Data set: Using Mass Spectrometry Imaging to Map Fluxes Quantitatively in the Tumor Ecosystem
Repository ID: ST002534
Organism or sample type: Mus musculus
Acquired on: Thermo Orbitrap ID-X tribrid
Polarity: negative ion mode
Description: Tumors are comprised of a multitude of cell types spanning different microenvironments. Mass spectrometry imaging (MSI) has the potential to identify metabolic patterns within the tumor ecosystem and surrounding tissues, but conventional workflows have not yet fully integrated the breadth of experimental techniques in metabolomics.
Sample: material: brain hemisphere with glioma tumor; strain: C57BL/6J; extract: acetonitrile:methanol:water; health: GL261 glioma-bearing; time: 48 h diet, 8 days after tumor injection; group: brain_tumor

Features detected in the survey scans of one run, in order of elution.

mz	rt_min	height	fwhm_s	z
125.899	1.08	4.5e3	18	-
116.934	1.08	4.4e3	14	-
167.058	1.08	4.0e3	22	-
351.312	1.08	3.6e3	9	-
169.098	1.11	1.0e4	9	-
125.900	1.11	6.7e3	11	-
187.072	1.11	5.1e3	7	-
100.986	1.11	3.7e3	24	-
119.035	1.11	1.6e3	19	-
172.958	1.15	2.2e4	6	-
270.976	1.15	1.2e4	9	-
91.029	1.15	1.1e4	13	-
90.027	1.15	9.4e3	9	-
221.012	1.15	3.2e3	9	-
155.947	1.15	2.7e3	11	-
89.029	1.15	2.2e3	6	-
89.019	1.15	1.6e3	6	-
818.587	1.15	1.5e3	11	-
235.954	1.18	1.2e4	19	-
232.925	1.18	3.6e3	21	-
208.935	1.18	2.8e3	15	-
111.020	1.18	2.0e3	13	-
132.030	1.18	2.0e3	9	-
156.944	1.18	1.9e3	15	-
135.030	1.18	1.7e3	15	-
830.589	1.18	1.7e3	21	-
151.026	1.18	1.6e3	9	-
95.980	1.21	2.0e4	9	-
778.565	1.21	2.8e3	15	-
71.014	1.21	2.0e3	15	-
834.531	1.24	1.9e4	34	-
121.041	1.24	1.4e4	11	-
93.001	1.24	7.4e3	8	-
774.545	1.24	7.3e3	34	-
822.579	1.24	6.0e3	19	-
738.511	1.24	2.3e3	34	-
143.035	1.24	1.8e3	8	-
91.040	1.24	1.7e3	40	-
802.564	1.24	1.5e3	17	-
842.557	1.27	1.1e4	36	-
746.515	1.27	8.9e3	32	1
762.510	1.27	8.8e3	30	1
157.051	1.27	8.1e3	9	1
885.553	1.27	7.4e3	21	1
818.558	1.27	6.4e3	36	1
772.531	1.27	4.3e3	38	1
722.515	1.27	3.6e3	11	-
130.087	1.27	3.3e3	42	-
868.573	1.27	3.2e3	19	-
83.025	1.27	3.1e3	11	-
826.564	1.27	2.3e3	9	-
857.521	1.27	2.1e3	11	-
93.019	1.27	1.6e3	13	-
144.975	1.27	1.6e3	13	-
883.528	1.27	1.5e3	26	-
786.531	1.27	1.4e3	26	-
866.558	1.30	6.9e3	32	-
750.545	1.30	4.5e3	19	1
764.522	1.30	3.5e3	32	-
726.547	1.30	2.2e3	15	1
834.583	1.30	1.9e3	21	1
172.955	1.30	1.9e3	11	-
854.595	1.30	1.8e3	11	-
186.974	1.30	1.6e3	9	-
810.531	1.30	1.6e3	19	-
195.906	1.33	4.5e3	51	-
109.041	1.33	3.5e3	9	-
76.011	1.33	2.7e3	17	-
143.035	1.33	1.7e3	8	-
109.996	1.33	1.4e3	23	-
187.042	1.36	1.6e4	11	-
129.019	1.40	2.0e4	13	-
85.030	1.40	7.1e3	21	-
71.014	1.40	6.3e3	8	-
117.929	1.40	6.3e3	26	-
79.030	1.40	6.1e3	9	-
795.562	1.40	5.4e3	32	-
158.127	1.40	2.0e3	19	-
109.040	1.43	7.2e3	8	-
750.544	1.43	4.8e3	23	-
101.061	1.43	3.5e3	17	-
869.577	1.43	1.5e3	23	-
834.589	1.43	1.4e3	11	-
108.995	1.46	4.8e3	17	-
99.020	1.46	3.2e3	28	-
75.007	1.46	2.1e3	13	-
74.025	1.46	1.8e3	28	-
146.025	1.46	1.7e3	21	-
894.590	1.46	1.6e3	36	-
99.926	1.49	2.0e4	26	-
121.029	1.49	9.1e3	28	-
92.022	1.49	5.6e3	8	-
143.108	1.49	4.8e3	27	-
130.944	1.49	4.7e3	8	-
255.229	1.49	4.5e3	17	-
867.559	1.49	3.0e3	38	-
849.601	1.49	2.8e3	8	-
129.092	1.49	1.4e3	36	-
121.041	1.52	2.0e4	32	-
71.014	1.52	9.6e3	11	-
